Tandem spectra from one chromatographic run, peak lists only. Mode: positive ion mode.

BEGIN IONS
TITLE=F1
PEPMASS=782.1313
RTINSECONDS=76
144.0796 100
145.0835 11
146.0836 4
161.1057 16
622.0280 25
623.0393 6
END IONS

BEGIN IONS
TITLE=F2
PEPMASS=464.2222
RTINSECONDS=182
257.1053 15
362.1352 4
391.1600 100
392.1653 26
393.1696 6
447.1894 5
END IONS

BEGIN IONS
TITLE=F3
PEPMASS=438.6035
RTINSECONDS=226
112.1118 3
119.0495 11
147.0441 100
148.0482 15
203.1163 6
204.1019 78
205.1028 11
218.1149 5
221.1280 13
274.1948 6
275.1755 36
276.1783 8
292.2000 55
293.2062 13
END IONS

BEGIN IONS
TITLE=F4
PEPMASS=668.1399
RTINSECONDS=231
271.0578 47
272.0615 9
345.0273 4
363.0363 13
579.0576 3
580.0567 3
597.0730 7
598.0736 3
622.0295 100
623.0391 9
END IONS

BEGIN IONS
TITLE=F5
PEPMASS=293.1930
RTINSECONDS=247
72.0833 10
120.0813 100
121.0833 9
135.0784 4
174.0241 13
175.0240 6
175.0656 4
193.1184 4
194.1167 18
230.1032 11
248.1183 9
249.1185 4
255.0657 29
256.0649 7
END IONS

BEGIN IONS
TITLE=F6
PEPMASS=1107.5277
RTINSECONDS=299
159.0929 43
163.0591 31
318.1809 33
401.1839 25
419.1974 36
421.3458 55
422.3488 23
439.3587 100
440.3621 30
457.3675 37
560.2523 28
587.2599 24
588.2537 26
958.4107 29
END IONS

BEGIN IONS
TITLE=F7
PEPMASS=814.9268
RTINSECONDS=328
189.1643 14
191.1794 59
192.1827 13
201.1638 16
203.1792 24
205.1949 29
247.1697 17
249.1838 15
261.1842 15
393.3506 14
439.3570 100
440.3573 34
623.3935 23
641.4041 39
END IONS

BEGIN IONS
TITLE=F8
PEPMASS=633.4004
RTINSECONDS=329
189.1622 22
191.1792 100
192.1811 14
201.1635 7
203.1798 79
204.1833 15
205.1972 23
217.1952 10
235.1715 10
247.1677 7
249.1829 42
393.3504 16
439.3584 47
440.3609 18
END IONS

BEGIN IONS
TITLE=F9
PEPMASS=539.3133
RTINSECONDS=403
86.0966 6
104.1068 4
146.9818 37
184.0735 100
240.0974 5
337.2739 28
338.2816 4
483.2463 27
484.2479 3
539.3172 4
END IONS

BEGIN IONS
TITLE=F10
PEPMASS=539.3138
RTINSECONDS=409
104.1079 35
124.9996 5
146.9823 10
184.0732 100
240.0978 3
258.1115 3
337.2048 3
337.2719 6
473.1924 4
483.2482 51
484.2521 9
502.3294 4
526.3274 5
END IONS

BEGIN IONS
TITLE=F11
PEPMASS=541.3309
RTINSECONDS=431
104.1064 47
146.9822 20
184.0747 8
339.2180 6
339.2887 17
340.2926 6
485.2635 100
486.2671 25
504.2762 4
504.3402 10
505.3452 4
539.3201 8
541.3265 9
END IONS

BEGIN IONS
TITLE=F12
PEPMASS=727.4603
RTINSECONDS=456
727.4602 100
END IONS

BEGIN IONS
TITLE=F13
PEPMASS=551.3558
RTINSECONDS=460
184.0743 22
551.3568 100
END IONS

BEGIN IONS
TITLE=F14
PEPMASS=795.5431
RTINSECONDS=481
133.0835 5
184.0752 13
795.5433 100
END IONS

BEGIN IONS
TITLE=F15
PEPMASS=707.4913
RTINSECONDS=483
184.0716 1
707.4930 100
END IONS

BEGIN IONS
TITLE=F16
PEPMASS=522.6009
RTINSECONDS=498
184.0726 19
341.2986 5
522.5994 100
END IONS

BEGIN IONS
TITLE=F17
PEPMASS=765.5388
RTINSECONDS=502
184.0731 24
765.5349 100
END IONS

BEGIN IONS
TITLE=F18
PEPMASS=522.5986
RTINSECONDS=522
184.0744 4
270.3156 3
520.5775 2
522.5992 100
END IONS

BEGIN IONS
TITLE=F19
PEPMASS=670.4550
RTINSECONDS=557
184.0731 6
622.0275 8
667.3964 6
668.4102 5
670.4581 100
END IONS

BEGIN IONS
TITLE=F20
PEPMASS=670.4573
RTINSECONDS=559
184.0746 5
668.3998 6
670.4535 100
END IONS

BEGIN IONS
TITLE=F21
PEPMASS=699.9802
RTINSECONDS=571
184.0746 6
698.4706 6
699.9781 100
END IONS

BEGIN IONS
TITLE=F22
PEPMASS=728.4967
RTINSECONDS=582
117.0894 4
184.0732 9
339.2862 5
590.5164 2
728.4977 100
END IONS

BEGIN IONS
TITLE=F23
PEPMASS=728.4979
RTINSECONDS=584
117.0925 5
184.0706 9
277.2120 4
337.1022 4
339.2918 11
341.3155 4
589.4819 7
621.4183 4
728.4976 100
END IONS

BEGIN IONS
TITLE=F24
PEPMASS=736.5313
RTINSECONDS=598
117.0859 1
175.1335 1
184.0726 17
185.0755 1
736.5353 100
END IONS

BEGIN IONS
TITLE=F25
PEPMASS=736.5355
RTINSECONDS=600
184.0729 79
185.0766 7
734.5784 5
736.5351 100
END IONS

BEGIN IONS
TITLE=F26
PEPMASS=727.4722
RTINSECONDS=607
184.0734 7
339.2892 5
359.1997 3
704.4692 4
704.9654 3
727.4713 100
END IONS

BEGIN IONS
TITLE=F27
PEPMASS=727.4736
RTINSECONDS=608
184.0719 7
339.2900 10
704.4736 7
704.9689 4
725.4739 5
727.4709 100
END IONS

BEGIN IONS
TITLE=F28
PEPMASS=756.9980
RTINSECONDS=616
155.0139 3
184.0731 44
185.0764 6
475.2869 4
617.5191 7
618.5156 3
649.4095 4
733.4908 6
733.5566 3
733.9962 4
734.5059 3
755.4531 9
756.9926 100
END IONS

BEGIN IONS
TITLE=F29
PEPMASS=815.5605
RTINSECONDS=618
184.0729 100
185.0752 8
186.1270 3
813.6871 5
815.5599 93
END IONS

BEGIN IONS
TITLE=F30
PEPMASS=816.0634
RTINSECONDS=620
184.0732 100
185.0759 6
673.5226 3
813.6833 4
814.5574 8
816.0629 90
END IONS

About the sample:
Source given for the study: food metagenome
Acquired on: maXis
Material: food
Extract: ethanol-water
Method: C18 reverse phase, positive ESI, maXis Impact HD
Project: GFOP - Food - Plate1-26;28
